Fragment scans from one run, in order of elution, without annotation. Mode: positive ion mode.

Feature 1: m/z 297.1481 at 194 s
<pre>
133.064|999
134.071|627
295.162|619
279.134|530
191.109|513
237.084|513
277.148|486
107.049|477
168.102|468
193.086|468
252.110|451
192.112|433
278.159|406
108.049|362
151.076|318
195.097|318
209.101|318
198.164|309
</pre>

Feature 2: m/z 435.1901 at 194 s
<pre>
435.191|999
139.048|539
107.048|308
181.049|189
321.147|155
211.070|152
218.068|136
324.150|136
415.230|132
432.669|132
191.107|126
253.088|119
377.214|112
151.044|109
399.139|109
177.057|106
195.103|106
227.157|106
</pre>

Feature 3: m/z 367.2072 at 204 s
<pre>
367.207|999
251.125|653
365.189|409
177.115|201
133.082|191
252.129|131
221.136|120
123.084|117
89.055|115
113.063|96
155.102|96
107.036|91
193.089|91
153.087|88
185.098|84
330.136|84
124.080|81
151.096|81
</pre>

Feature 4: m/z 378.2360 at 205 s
<pre>
103.075|999
133.086|898
177.116|411
153.135|319
376.241|319
341.195|311
214.112|302
79.050|294
89.059|294
133.106|294
168.108|294
344.200|294
234.119|285
239.144|285
263.127|285
284.124|285
135.081|277
142.089|277
</pre>

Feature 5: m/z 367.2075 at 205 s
<pre>
367.208|999
251.126|341
365.196|234
349.199|212
215.093|192
103.074|181
194.081|130
154.095|127
292.160|119
333.185|116
250.161|110
117.094|107
173.133|107
245.152|107
123.082|104
185.132|104
208.103|104
210.125|104
</pre>

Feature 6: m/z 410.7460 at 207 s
<pre>
103.075|999
133.085|617
173.099|568
177.112|487
402.237|379
409.220|353
402.738|327
247.173|282
147.101|260
261.150|260
217.120|242
148.104|238
410.744|223
240.105|219
225.076|212
89.059|208
377.229|208
395.266|204
</pre>

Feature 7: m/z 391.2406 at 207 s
<pre>
103.076|999
133.085|790
89.060|711
177.114|596
167.072|345
119.083|340
147.102|303
155.099|235
333.165|235
389.194|220
221.143|214
372.257|209
131.069|204
190.087|204
137.061|199
357.237|199
104.077|188
132.097|188
</pre>

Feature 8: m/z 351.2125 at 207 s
<pre>
351.213|999
349.184|165
189.103|122
332.115|119
261.125|113
264.162|113
331.220|113
112.044|100
101.064|97
139.113|97
207.142|97
251.128|97
253.123|97
110.036|94
177.086|94
120.080|91
135.116|91
149.120|91
</pre>

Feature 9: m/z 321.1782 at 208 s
<pre>
321.181|999
303.175|362
176.110|245
179.042|201
233.102|201
125.061|191
228.136|191
172.992|181
128.074|166
142.096|166
144.073|162
145.093|162
230.147|162
109.104|157
178.087|152
304.190|147
158.093|142
276.158|142
</pre>

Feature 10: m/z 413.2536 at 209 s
<pre>
133.086|999
147.101|887
177.112|692
89.060|620
103.076|517
134.090|399
377.264|272
411.230|266
283.179|230
124.082|207
221.134|207
393.204|186
123.082|180
117.094|160
127.077|154
146.093|139
377.222|136
191.126|133
</pre>

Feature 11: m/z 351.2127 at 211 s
<pre>
351.216|999
149.100|166
349.199|127
95.052|118
104.104|118
211.096|118
164.078|112
175.051|112
267.116|109
273.191|106
218.059|103
101.060|100
112.084|100
124.083|100
271.115|100
193.103|97
218.127|97
318.133|97
</pre>

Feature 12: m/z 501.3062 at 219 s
<pre>
133.086|999
103.075|995
177.112|745
89.059|491
147.100|468
221.139|226
155.099|211
117.089|160
243.150|130
283.173|123
327.198|122
199.126|112
178.117|97
265.165|96
175.096|87
104.078|86
131.069|82
148.105|81
</pre>

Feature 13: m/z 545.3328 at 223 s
<pre>
103.075|999
133.086|971
177.112|925
147.102|652
89.059|408
221.138|398
199.127|163
265.165|146
104.077|132
117.090|130
243.150|127
191.127|117
87.042|112
102.068|86
131.069|83
184.118|83
542.818|79
341.213|75
</pre>

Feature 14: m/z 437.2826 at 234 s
<pre>
437.285|999
435.236|919
435.270|403
217.145|273
89.063|238
417.242|227
166.095|165
95.087|154
229.142|150
273.194|150
147.086|146
367.281|146
249.067|142
298.167|138
247.163|135
112.069|131
197.133|131
219.101|131
</pre>

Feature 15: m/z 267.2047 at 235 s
<pre>
267.206|999
195.103|352
139.050|319
250.153|303
204.170|270
250.201|270
97.068|254
216.096|254
138.128|237
193.145|237
198.088|237
243.051|237
231.157|229
83.048|221
174.049|221
209.112|221
206.123|213
111.081|205
</pre>

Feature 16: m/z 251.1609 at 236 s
<pre>
251.161|999
169.119|229
125.096|202
94.070|157
193.089|143
197.128|143
233.118|139
243.030|134
123.078|121
155.103|121
127.066|116
177.123|116
232.164|116
157.188|112
101.064|103
207.143|103
205.198|99
105.069|90
</pre>

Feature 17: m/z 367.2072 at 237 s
<pre>
367.209|999
183.099|377
365.227|314
281.128|280
349.183|259
187.098|245
266.092|245
259.137|238
243.049|224
261.055|224
331.193|217
137.096|210
192.111|210
119.083|203
180.070|203
191.138|203
249.156|203
137.057|196
</pre>

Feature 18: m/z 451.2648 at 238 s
<pre>
451.269|999
449.254|576
245.140|257
335.182|193
199.121|173
95.085|125
243.092|119
381.220|119
406.308|119
153.079|115
249.147|115
436.206|115
139.049|112
174.118|112
176.094|112
192.073|112
213.173|112
227.067|112
</pre>

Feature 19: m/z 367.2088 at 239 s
<pre>
367.211|999
351.256|386
192.141|280
123.118|266
95.093|253
99.078|253
174.131|233
160.085|226
169.121|226
203.143|226
185.120|220
195.104|220
350.223|220
110.072|213
315.209|213
173.086|206
251.128|206
275.206|206
</pre>

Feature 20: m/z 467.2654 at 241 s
<pre>
449.264|999
465.253|999
450.269|507
251.126|405
431.268|355
252.129|347
451.267|333
231.172|283
217.143|268
450.204|268
83.081|261
157.121|261
175.078|261
223.087|261
423.169|261
105.069|253
193.122|253
109.065|246
</pre>

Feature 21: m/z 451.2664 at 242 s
<pre>
451.267|999
335.183|266
449.252|198
431.266|149
245.140|135
393.225|124
109.102|95
363.217|95
415.240|82
435.279|76
173.131|75
205.155|71
216.105|71
125.097|69
227.128|69
354.195|69
432.267|69
155.107|67
</pre>

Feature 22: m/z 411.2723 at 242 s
<pre>
409.253|999
393.267|776
411.270|644
143.113|611
393.229|413
209.153|405
377.235|388
378.232|380
375.246|347
400.248|330
122.057|322
391.257|322
191.061|314
248.098|314
121.101|305
141.086|305
223.136|297
338.197|297
</pre>

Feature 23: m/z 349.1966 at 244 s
<pre>
349.197|999
107.081|169
333.208|148
347.182|91
109.100|77
306.188|76
101.058|65
301.113|64
139.073|62
252.160|62
183.102|58
245.158|58
316.186|55
329.236|55
179.066|53
193.086|53
311.227|53
181.081|52
</pre>

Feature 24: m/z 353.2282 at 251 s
<pre>
353.229|999
351.214|232
155.145|137
319.233|137
286.148|121
178.089|118
211.139|118
95.052|115
106.074|115
213.129|111
345.664|111
175.107|108
99.042|105
95.089|102
149.102|102
317.132|102
86.103|99
159.111|99
</pre>

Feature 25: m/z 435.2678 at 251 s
<pre>
435.270|999
433.256|176
319.149|126
143.105|104
399.230|102
408.754|82
433.213|82
323.200|78
387.161|78
417.152|76
348.218|74
125.112|72
357.083|72
417.319|72
125.094|70
372.256|70
98.983|67
133.064|67
</pre>

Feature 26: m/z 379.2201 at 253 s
<pre>
379.220|999
377.196|275
139.051|205
361.216|174
377.245|145
265.192|142
377.276|130
99.044|123
217.157|123
121.038|120
208.080|114
279.164|107
181.134|104
189.108|104
363.146|104
247.170|101
359.217|101
198.122|98
</pre>

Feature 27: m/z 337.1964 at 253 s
<pre>
337.201|999
178.129|291
322.199|238
335.222|202
237.093|196
299.203|196
151.113|190
184.101|190
139.036|184
233.138|184
335.191|178
104.108|172
223.123|172
83.052|166
153.087|166
199.101|166
319.231|166
321.199|166
</pre>

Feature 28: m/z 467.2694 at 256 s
<pre>
467.272|999
465.249|871
449.260|742
121.037|391
465.278|371
193.123|304
230.123|304
429.273|297
97.104|270
461.142|270
225.174|257
358.681|257
271.200|250
163.052|243
139.052|236
464.273|236
307.143|230
262.124|216
</pre>

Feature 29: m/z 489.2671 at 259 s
<pre>
245.137|999
227.130|393
471.261|356
175.145|324
329.163|319
301.166|260
201.124|239
184.068|229
355.177|223
487.274|223
487.231|218
451.229|213
171.101|207
296.714|202
378.185|197
471.309|197
151.109|191
189.107|191
</pre>

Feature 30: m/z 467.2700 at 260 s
<pre>
467.274|999
465.255|265
121.038|256
157.123|140
353.199|128
225.108|125
135.085|116
442.123|116
195.103|113
450.289|113
252.132|110
384.204|107
431.246|107
448.241|107
166.158|104
207.135|104
447.241|104
172.126|101
</pre>

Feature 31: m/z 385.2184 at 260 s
<pre>
385.222|999
367.217|747
214.179|641
351.253|610
383.241|536
175.112|494
341.287|494
369.225|442
111.079|431
196.103|410
161.130|400
209.117|400
205.123|389
239.093|379
182.095|368
189.124|368
327.183|368
151.042|358
</pre>

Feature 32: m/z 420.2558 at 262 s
<pre>
401.254|999
385.220|708
259.154|672
420.255|428
231.161|422
245.136|422
189.109|333
203.123|291
386.212|280
241.142|268
279.208|256
402.250|256
108.062|250
202.063|238
217.143|226
109.100|220
232.109|220
127.075|214
</pre>

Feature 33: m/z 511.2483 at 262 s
<pre>
511.250|999
509.314|278
509.273|233
181.121|204
492.306|175
267.121|150
259.133|144
477.269|140
491.296|140
271.135|134
459.283|134
163.110|128
147.117|121
443.276|121
109.102|118
111.081|115
205.089|115
291.132|115
</pre>

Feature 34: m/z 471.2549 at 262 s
<pre>
471.262|999
453.249|527
221.154|480
227.127|384
209.121|376
357.211|368
193.122|352
261.128|352
469.316|344
156.078|328
124.053|320
469.301|312
151.074|304
295.194|304
149.095|280
243.212|280
160.115|272
426.160|272
</pre>

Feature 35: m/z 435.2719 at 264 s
<pre>
435.273|999
433.257|697
433.217|354
227.127|339
139.054|236
228.126|236
415.233|229
118.045|217
211.128|214
121.041|206
153.090|159
293.120|144
207.113|133
105.069|129
181.092|129
242.146|129
243.126|129
275.107|125
</pre>

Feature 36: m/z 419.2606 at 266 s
<pre>
401.261|999
213.114|633
95.085|605
383.240|541
417.228|504
259.154|440
217.146|431
401.213|413
138.101|385
411.236|376
189.113|357
190.111|357
253.123|357
271.079|357
402.262|357
95.035|348
277.215|330
324.165|330
</pre>

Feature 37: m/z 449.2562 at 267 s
<pre>
449.263|999
447.266|317
137.060|282
447.336|232
222.138|228
351.211|223
193.122|213
413.293|203
266.173|198
145.110|193
181.124|193
268.100|188
352.720|188
415.237|188
159.116|183
218.147|173
236.061|173
250.147|173
</pre>

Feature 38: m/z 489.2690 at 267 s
<pre>
227.130|999
245.142|740
181.089|548
469.241|490
473.235|442
391.310|432
228.109|423
295.234|394
375.124|375
471.260|355
176.120|346
330.194|346
196.112|336
91.056|326
189.084|326
107.083|317
163.110|317
225.070|317
</pre>

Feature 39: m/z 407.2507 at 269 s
<pre>
407.254|999
139.049|215
371.248|137
405.221|125
217.146|91
149.129|79
389.243|78
177.128|76
143.104|74
209.119|71
233.189|69
337.157|69
372.245|69
405.177|69
180.112|68
147.079|66
353.356|66
201.121|64
</pre>

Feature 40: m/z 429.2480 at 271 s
<pre>
395.282|999
429.243|881
241.137|424
413.254|297
393.258|273
217.144|269
377.270|269
427.209|264
107.086|259
271.153|259
375.252|236
253.146|217
258.176|212
209.167|207
169.113|203
396.284|198
163.072|189
239.195|189
</pre>

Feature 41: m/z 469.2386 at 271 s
<pre>
469.241|999
453.253|487
243.124|475
467.279|387
449.255|343
467.230|337
200.100|293
423.195|269
211.094|237
135.121|231
205.123|231
346.108|231
467.181|231
259.149|225
267.123|225
176.157|219
232.075|219
351.150|219
</pre>

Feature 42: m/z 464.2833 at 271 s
<pre>
429.250|999
462.307|708
259.153|624
149.097|562
99.047|531
305.136|520
252.155|458
195.187|448
245.135|437
338.104|437
462.278|437
249.144|416
419.196|406
427.242|406
237.151|395
431.249|375
407.250|343
430.250|343
</pre>

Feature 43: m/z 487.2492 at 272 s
<pre>
227.129|999
469.240|897
245.135|611
299.155|480
225.112|330
451.299|301
95.090|281
485.275|223
277.184|209
237.116|199
471.278|199
412.265|189
84.049|184
241.133|179
470.187|179
159.114|170
267.119|170
93.070|165
</pre>

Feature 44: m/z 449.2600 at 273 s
<pre>
429.245|999
241.138|630
430.254|363
449.261|345
227.130|339
193.121|327
447.267|327
231.123|303
447.228|291
396.295|274
185.117|268
245.135|256
411.237|244
200.103|238
301.166|238
323.200|226
335.273|220
413.243|220
</pre>

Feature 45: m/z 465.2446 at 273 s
<pre>
465.245|999
249.109|573
463.257|465
125.098|426
149.058|363
463.305|329
355.290|284
183.100|272
430.245|250
410.839|244
429.244|244
449.257|238
382.301|233
431.313|233
448.243|233
447.243|221
311.156|216
435.286|216
</pre>

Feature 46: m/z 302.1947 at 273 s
<pre>
266.247|999
130.050|815
148.060|815
113.058|664
302.195|466
285.208|315
236.238|310
286.209|238
102.060|194
130.086|189
83.081|179
105.034|179
287.147|179
284.260|175
173.065|155
267.177|150
267.253|150
177.162|145
</pre>

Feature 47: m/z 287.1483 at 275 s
<pre>
113.060|999
285.294|509
241.236|459
221.104|242
252.207|205
111.121|199
223.180|199
235.199|192
207.139|186
111.079|168
249.184|168
121.101|161
129.076|161
139.111|149
240.232|149
251.165|149
109.092|143
251.206|143
</pre>

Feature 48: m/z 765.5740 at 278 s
<pre>
240.232|999
343.295|517
365.279|284
241.238|174
344.299|120
765.570|89
366.278|64
423.282|48
345.303|47
184.073|44
307.267|42
</pre>

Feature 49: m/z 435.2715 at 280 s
<pre>
435.273|999
433.254|181
229.142|145
227.129|139
399.229|131
400.244|126
417.279|126
245.144|118
143.111|110
106.078|84
217.143|84
259.159|84
113.073|79
157.083|79
415.264|73
228.122|71
291.149|71
317.150|69
</pre>

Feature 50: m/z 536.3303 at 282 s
<pre>
184.074|999
419.235|604
536.331|576
518.323|523
519.330|514
520.344|414
258.111|376
533.307|352
177.053|314
207.142|309
125.095|300
104.104|290
477.293|276
194.123|238
330.202|224
309.182|219
291.203|214
435.272|209
</pre>

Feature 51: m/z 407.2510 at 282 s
<pre>
407.253|999
389.242|339
405.244|285
389.216|239
139.049|182
293.152|153
167.069|150
121.043|146
387.246|139
221.087|136
387.196|132
293.226|121
335.149|121
389.150|118
390.253|118
284.242|114
390.221|114
91.053|111
</pre>

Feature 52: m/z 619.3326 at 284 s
<pre>
583.308|999
617.285|703
227.128|631
415.235|607
601.328|599
581.337|583
413.213|535
617.363|527
245.141|503
582.307|503
431.215|479
411.201|448
228.129|423
189.111|407
599.314|384
350.247|376
429.209|360
416.240|344
</pre>

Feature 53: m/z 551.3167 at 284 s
<pre>
549.378|999
549.298|552
551.312|500
535.335|394
267.158|348
310.124|296
548.320|296
171.112|289
313.177|276
123.042|263
537.341|263
548.265|263
539.294|256
389.712|250
173.096|243
316.161|243
243.169|237
334.176|237
</pre>

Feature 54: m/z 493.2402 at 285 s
<pre>
493.239|999
491.265|232
199.152|229
145.107|197
199.124|153
473.366|150
181.089|146
297.184|143
491.299|143
182.055|124
271.137|124
171.066|115
373.182|111
143.111|108
205.112|108
473.293|108
91.052|105
125.097|105
</pre>

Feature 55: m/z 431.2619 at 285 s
<pre>
413.250|999
429.179|826
121.043|786
227.123|733
415.256|706
221.150|626
395.271|599
184.116|586
350.341|573
191.184|506
393.258|493
395.225|480
105.067|413
205.151|413
259.172|413
271.163|413
401.240|413
412.268|413
</pre>

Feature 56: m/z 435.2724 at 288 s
<pre>
435.278|999
433.262|751
139.048|393
415.253|350
252.158|175
109.101|171
399.225|171
245.008|154
347.177|149
99.046|145
171.137|145
263.015|141
428.286|141
278.138|137
127.078|132
158.091|132
227.131|132
269.128|132
</pre>

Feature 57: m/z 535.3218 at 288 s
<pre>
535.323|999
184.073|551
533.311|467
293.179|278
338.153|278
533.383|278
387.236|240
515.308|231
153.093|207
245.134|203
321.171|198
517.313|189
237.020|179
239.161|179
186.089|174
177.129|170
201.116|165
211.134|165
</pre>

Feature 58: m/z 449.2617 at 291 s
<pre>
449.258|999
447.233|542
447.274|277
259.157|260
432.248|260
431.247|254
231.095|237
251.083|231
409.241|231
245.138|220
179.103|215
153.102|209
235.201|209
255.233|209
372.159|209
147.074|203
188.145|203
115.040|198
</pre>

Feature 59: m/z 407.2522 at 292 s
<pre>
407.253|999
389.243|163
121.039|109
390.245|66
139.050|55
405.227|55
389.165|35
389.199|31
129.055|27
233.186|25
391.249|25
387.225|23
247.132|22
125.093|21
251.206|21
108.056|19
227.057|19
343.269|19
</pre>

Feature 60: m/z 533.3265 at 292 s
<pre>
184.071|999
517.305|955
153.089|811
345.229|767
531.296|738
293.208|709
339.185|651
499.290|651
355.210|637
373.217|622
150.135|608
176.062|608
279.154|608
481.276|608
83.086|579
390.719|579
169.102|565
531.358|550
</pre>

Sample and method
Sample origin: Homo sapiens
Acquired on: maXis
Preparation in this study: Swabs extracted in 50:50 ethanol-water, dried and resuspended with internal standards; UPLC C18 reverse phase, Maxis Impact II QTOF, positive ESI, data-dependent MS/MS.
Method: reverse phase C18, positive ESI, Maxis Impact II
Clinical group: healthy
Material: skin swab, chest
Time: Week 12
Title: Lululemon clothes study
